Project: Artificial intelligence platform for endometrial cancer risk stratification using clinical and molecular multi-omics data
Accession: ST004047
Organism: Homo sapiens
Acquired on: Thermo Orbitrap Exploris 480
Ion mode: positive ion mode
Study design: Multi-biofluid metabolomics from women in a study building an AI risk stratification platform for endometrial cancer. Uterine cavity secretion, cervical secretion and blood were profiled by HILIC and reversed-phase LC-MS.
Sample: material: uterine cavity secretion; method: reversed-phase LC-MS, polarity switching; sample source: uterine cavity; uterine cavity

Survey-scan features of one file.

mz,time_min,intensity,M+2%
959.720,5.00,8.2e5,-
550.791,5.01,1.7e6,-
562.109,5.01,1.1e6,-
301.118,5.02,3.2e6,-
303.174,5.02,1.7e6,-
324.238,5.02,1.0e6,-
838.763,5.02,8.3e5,-
212.092,5.03,6.5e6,-
329.193,5.03,5.9e6,-
347.160,5.03,1.2e6,-
234.074,5.03,1.0e6,-
584.317,5.03,9.0e5,-
839.341,5.03,8.9e5,-
255.157,5.04,2.2e6,-
601.266,5.04,1.3e6,-
349.246,5.04,1.2e6,-
327.264,5.04,1.0e6,-
81.070,5.05,1.8e6,-
285.168,5.06,2.5e6,-
563.764,5.06,1.2e6,-
565.801,5.06,1.2e6,-
329.157,5.08,8.5e5,-
152.071,5.09,2.4e6,-
301.066,5.09,2.2e6,-
359.107,5.09,8.8e5,-
1003.195,5.09,8.5e5,-
279.084,5.10,9.3e6,-
179.070,5.10,2.4e6,-
358.220,5.10,2.1e6,-
193.086,5.10,2.0e6,-
253.109,5.10,2.0e6,-
738.141,5.10,1.6e6,-
336.238,5.10,1.6e6,-
254.108,5.10,1.2e6,-
737.890,5.10,1.2e6,-
274.202,5.10,1.1e6,-
1002.858,5.10,1.0e6,-
825.050,5.10,9.2e5,-
851.257,5.10,9.1e5,-
221.081,5.10,8.9e5,-
983.518,5.11,1.2e6,-
74.060,5.12,4.9e6,-
490.277,5.12,1.7e6,-
391.150,5.12,1.2e6,-
89.060,5.12,9.1e5,-
709.550,5.12,8.6e5,-
185.115,5.13,5.4e6,-
917.125,5.13,1.7e6,-
163.133,5.13,1.3e6,-
688.347,5.13,1.1e6,-
688.096,5.13,1.0e6,-
107.070,5.13,1.0e6,-
201.112,5.13,8.2e5,-
243.088,5.14,2.4e6,-
250.142,5.14,9.2e5,-
851.460,5.14,8.7e5,-
824.850,5.14,8.2e5,-
228.160,5.14,8.2e5,-
709.716,5.14,8.1e5,-
347.183,5.15,1.3e6,-
117.091,5.15,8.3e5,-
851.054,5.15,8.3e5,-
309.227,5.16,1.4e7,-
74.060,5.16,5.2e6,-
204.105,5.16,4.8e6,-
520.248,5.16,2.9e6,-
175.133,5.16,8.8e5,-
302.103,5.17,1.3e6,-
909.493,5.17,1.3e6,-
341.111,5.17,9.4e5,-
321.131,5.19,4.9e6,-
301.118,5.19,3.0e6,-
224.126,5.19,1.6e6,-
184.133,5.19,1.3e6,-
373.306,5.20,2.7e6,-
361.139,5.21,1.1e7,-
232.986,5.21,2.4e6,-
383.121,5.21,1.7e6,-
474.223,5.21,8.7e5,-
649.671,5.22,1.8e6,-
327.264,5.22,1.7e6,-
974.002,5.22,1.5e6,-
349.246,5.22,1.3e6,-
310.201,5.22,1.3e6,-
146.060,5.22,1.1e6,-
738.330,5.22,9.7e5,-
351.262,5.23,9.8e5,-
935.905,5.23,9.4e5,-
933.302,5.23,9.2e5,-
933.504,5.23,9.1e5,-
936.305,5.23,8.6e5,-
936.104,5.23,8.2e5,-
296.186,5.24,1.8e6,-
367.140,5.24,1.3e6,-
462.285,5.24,8.9e5,-
484.267,5.25,1.0e6,-
286.202,5.26,2.2e6,-
265.228,5.26,8.0e5,-
305.220,5.27,5.6e6,-
192.102,5.27,4.2e6,-
341.291,5.27,2.1e6,-
418.259,5.27,1.8e6,-
633.850,5.27,8.0e5,-
74.060,5.30,6.0e6,-
796.767,5.30,1.0e6,-
299.147,5.30,9.9e5,-
400.248,5.30,8.8e5,-
259.154,5.30,8.3e5,-
796.934,5.30,8.2e5,-
720.768,5.31,1.3e6,-
698.786,5.32,4.8e6,-
709.777,5.32,2.0e6,-
267.080,5.32,1.2e6,-
508.208,5.32,8.4e5,-
955.918,5.32,8.1e5,-
439.673,5.34,8.8e5,-
919.440,5.34,8.1e5,-
721.867,5.35,1.6e6,-
301.118,5.36,8.5e6,-
184.170,5.36,2.6e6,-
283.108,5.36,2.1e6,-
166.159,5.36,1.7e6,-
474.285,5.36,9.0e5,-
229.191,5.37,1.4e7,-
212.165,5.37,9.9e6,-
215.128,5.37,3.8e6,-
287.245,5.37,1.7e6,-
267.147,5.37,1.5e6,-
255.121,5.37,1.4e6,-
233.079,5.38,2.5e6,-
149.060,5.38,2.4e6,-
167.008,5.38,1.3e6,-
877.957,5.38,1.2e6,-
220.028,5.38,1.1e6,-
572.809,5.38,1.0e6,-
520.327,5.38,9.2e5,-
698.586,5.38,8.3e5,-
872.981,5.40,2.5e6,-
434.196,5.40,2.4e6,-
542.309,5.40,1.5e6,-
144.138,5.40,1.3e6,-
872.479,5.40,1.3e6,-
456.178,5.40,1.0e6,-
150.091,5.40,1.0e6,-
333.144,5.41,3.5e6,-
872.730,5.41,2.4e6,-
290.142,5.41,8.5e5,-
317.189,5.42,1.2e7,4
339.171,5.42,2.4e6,-
476.301,5.42,2.1e6,-
193.131,5.42,1.4e6,-
498.283,5.42,1.4e6,-
422.138,5.42,1.1e6,-
698.386,5.42,8.8e5,-
430.273,5.43,1.5e6,-
89.071,5.43,1.5e6,-
557.291,5.43,1.1e6,-
377.134,5.43,1.0e6,-
238.090,5.45,6.9e6,-
310.201,5.45,3.9e6,-
364.257,5.45,2.3e6,-
342.275,5.45,1.3e6,-
664.364,5.45,1.1e6,-
382.280,5.45,9.6e5,-
345.156,5.45,9.6e5,-
88.112,5.46,8.3e6,-
355.126,5.46,2.0e6,-
387.235,5.46,1.5e6,-
209.099,5.46,1.1e6,-
721.047,5.47,3.3e6,-
1081.068,5.47,1.3e6,-
504.785,5.48,9.0e5,-
672.377,5.50,3.2e6,-
320.295,5.51,1.4e6,-
1012.141,5.53,1.2e6,-
418.143,5.54,2.0e6,-
1011.741,5.54,1.8e6,-
843.119,5.54,1.8e6,-
843.285,5.54,1.7e6,-
1011.340,5.54,1.5e6,-
282.168,5.54,1.2e6,-
242.175,5.54,1.0e6,-
600.351,5.54,8.8e5,-
195.138,5.54,8.1e5,-
1011.541,5.55,2.0e6,-
1011.940,5.55,1.5e6,-
578.368,5.55,8.5e5,-
367.269,5.56,6.6e6,-
384.295,5.56,3.7e6,-
377.134,5.56,1.1e6,-
389.251,5.57,1.4e7,-
333.144,5.57,9.8e6,-
312.217,5.58,2.3e6,-
842.948,5.58,1.2e6,-
391.149,5.59,9.8e5,-
534.342,5.61,1.6e6,-
255.157,5.61,8.0e5,-
484.211,5.62,1.1e7,-
506.193,5.62,4.1e6,-
337.246,5.62,2.7e6,-
315.264,5.62,2.3e6,-
354.227,5.62,7.9e5,-
361.201,5.63,3.0e6,-
198.149,5.63,2.3e6,-
238.141,5.63,2.1e6,-
739.038,5.63,8.7e5,-
347.160,5.63,8.6e5,-
418.143,5.64,1.8e6,-
860.415,5.64,8.4e5,-
188.201,5.65,1.5e6,-
163.039,5.66,3.1e6,-
315.134,5.67,4.5e6,-
249.158,5.67,8.2e5,-
327.264,5.68,1.7e6,-
363.216,5.71,3.0e6,-
333.144,5.72,4.7e6,-
319.235,5.73,8.6e6,-
355.307,5.73,4.4e6,-
279.243,5.73,1.5e6,-
430.126,5.73,1.3e6,-
686.772,5.73,1.2e6,-
228.150,5.74,5.5e6,-
930.012,5.74,1.4e6,-
779.609,5.74,1.0e6,-
268.225,5.74,8.9e5,-
332.243,5.75,3.1e6,-
314.178,5.75,2.4e6,-
233.105,5.75,2.4e6,-
349.246,5.75,2.1e6,-
1039.050,5.75,1.6e6,-
1038.800,5.75,1.5e6,-
831.239,5.75,1.1e6,-
822.948,5.75,1.0e6,-
760.160,5.75,8.7e5,-
353.187,5.76,1.2e7,-
375.168,5.76,2.6e6,-
210.185,5.76,1.9e6,-
275.209,5.76,1.8e6,-
831.439,5.76,1.6e6,-
268.173,5.76,1.2e6,-
286.184,5.76,1.1e6,-
211.094,5.76,9.7e5,-
303.120,5.76,9.0e5,-
729.601,5.76,8.4e5,-
1046.794,5.77,1.9e6,-
837.834,5.77,1.5e6,-
831.642,5.77,1.3e6,-
838.036,5.77,1.3e6,-
754.125,5.77,1.1e6,-
343.259,5.78,2.3e6,-
1047.042,5.78,1.7e6,-
1047.546,5.78,1.0e6,-
837.634,5.78,1.0e6,-
365.241,5.79,1.5e6,-
347.230,5.79,1.5e6,-
822.697,5.79,1.3e6,-
325.248,5.79,1.3e6,-
690.392,5.81,1.0e6,-
647.271,5.81,8.9e5,-
202.217,5.82,3.6e6,-
309.254,5.82,1.0e6,-
911.497,5.83,8.0e5,-
376.257,5.84,2.3e6,-
843.375,5.84,9.6e5,-
911.750,5.84,8.5e5,-
399.178,5.85,5.4e6,-
394.222,5.85,4.2e6,-
209.117,5.85,3.0e6,-
354.275,5.85,1.6e6,-
358.228,5.85,1.1e6,-
135.080,5.85,9.6e5,-
858.453,5.86,1.0e6,-
964.957,5.86,8.7e5,-
172.206,5.87,2.1e6,-
422.128,5.89,1.3e7,-
296.183,5.89,6.2e6,-
212.164,5.89,9.3e5,-
123.080,5.89,7.9e5,-
256.191,5.91,5.2e6,-
425.311,5.91,1.2e6,-
843.249,5.92,5.4e6,-
442.337,5.92,3.3e6,-
447.293,5.92,2.8e6,-
841.252,5.92,9.7e5,-
138.089,5.92,9.1e5,-
837.953,5.92,9.1e5,-
271.238,5.93,1.4e6,-
325.248,5.93,1.3e6,-
947.508,5.93,7.9e5,-
421.132,5.94,8.6e5,-
372.243,5.95,1.3e6,-
75.055,5.96,2.4e6,-
88.112,5.97,1.3e7,-
104.107,5.97,2.2e6,-
249.254,5.97,1.3e6,-
808.381,5.97,1.2e6,-
93.037,5.97,8.6e5,-
215.128,5.97,8.4e5,-
1015.937,5.97,8.0e5,-
228.150,5.98,2.4e6,-
233.105,5.98,1.9e6,-
227.126,5.98,9.0e5,-
72.081,5.99,2.3e6,-
87.044,5.99,1.3e6,-
687.227,5.99,8.6e5,-
665.245,6.00,1.8e6,-
149.132,6.00,8.0e5,-
116.107,6.02,1.3e7,-
252.157,6.02,1.2e7,-
315.134,6.02,6.0e6,-
184.170,6.02,2.1e6,-
230.175,6.02,1.8e6,-
274.139,6.02,1.2e6,-
808.047,6.02,1.0e6,-
89.116,6.02,8.8e5,-
257.173,6.02,8.0e5,-
226.084,6.03,2.2e6,-
373.201,6.03,1.3e6,-
235.238,6.03,1.1e6,-
140.105,6.03,9.9e5,-
263.173,6.04,8.9e6,-
241.191,6.04,7.6e6,-
352.246,6.04,4.2e6,-
135.084,6.04,1.3e6,-
1016.337,6.04,1.2e6,-
146.154,6.06,3.5e6,-
103.131,6.06,3.4e6,-
76.039,6.06,1.2e6,-
166.086,6.07,4.1e6,-
294.243,6.09,6.7e6,-
428.384,6.09,5.8e6,-
844.251,6.09,4.6e6,-
77.818,6.10,1.1e7,-
71.502,6.10,8.1e6,-
71.613,6.10,3.5e6,-
77.816,6.10,2.8e6,-
119.126,6.10,2.6e6,-
409.237,6.11,6.4e6,-
399.377,6.11,2.4e6,-
314.232,6.13,6.9e6,-
412.352,6.14,4.9e6,-
398.374,6.15,9.3e6,-
74.060,6.17,9.2e6,-
88.112,6.18,1.4e7,-
76.076,6.18,2.1e6,-
158.012,6.18,1.9e6,-
82.537,6.19,1.4e6,-
329.149,6.19,1.3e6,-
315.134,6.20,8.6e6,-
422.128,6.20,5.2e6,-
665.245,6.20,2.4e6,-
337.115,6.20,1.4e6,-
136.062,6.20,9.0e5,-
523.364,6.21,1.5e6,-
236.162,6.21,1.2e6,-
989.514,6.21,1.2e6,-
255.113,6.21,9.1e5,-
173.985,6.22,1.5e6,-
287.139,6.22,1.0e6,-
214.180,6.22,8.7e5,-
500.379,6.24,1.8e6,-
679.262,6.24,8.7e5,-
357.275,6.25,1.2e6,-
379.257,6.25,1.1e6,-
74.060,6.26,1.1e7,-
645.167,6.26,1.3e6,-
505.334,6.26,9.6e5,-
860.885,6.26,8.1e5,-
328.248,6.27,2.3e6,-
325.248,6.28,1.2e6,-
347.231,6.28,1.0e6,-
338.230,6.31,8.8e5,-
649.250,6.32,1.2e6,-
445.185,6.32,8.2e5,-
161.066,6.33,8.4e5,-
296.256,6.35,5.0e6,-
318.300,6.35,3.7e6,-
256.264,6.35,2.3e6,-
195.039,6.35,1.8e6,-
393.225,6.35,1.3e6,-
843.876,6.35,1.1e6,-
160.045,6.35,9.7e5,-
198.185,6.36,5.5e6,-
244.191,6.36,5.3e6,-
180.175,6.36,4.4e6,-
288.155,6.36,3.1e6,-
777.693,6.36,1.6e6,-
181.159,6.36,1.3e6,-
410.208,6.36,1.2e6,-
163.148,6.36,1.1e6,-
335.222,6.36,1.0e6,-
631.240,6.36,1.0e6,-
232.137,6.36,8.4e5,-
228.196,6.37,1.3e7,-
256.191,6.37,5.6e6,-
388.226,6.37,3.9e6,-
175.148,6.37,2.8e6,-
193.159,6.37,2.5e6,-
95.086,6.37,2.4e6,-
211.169,6.37,2.2e6,-
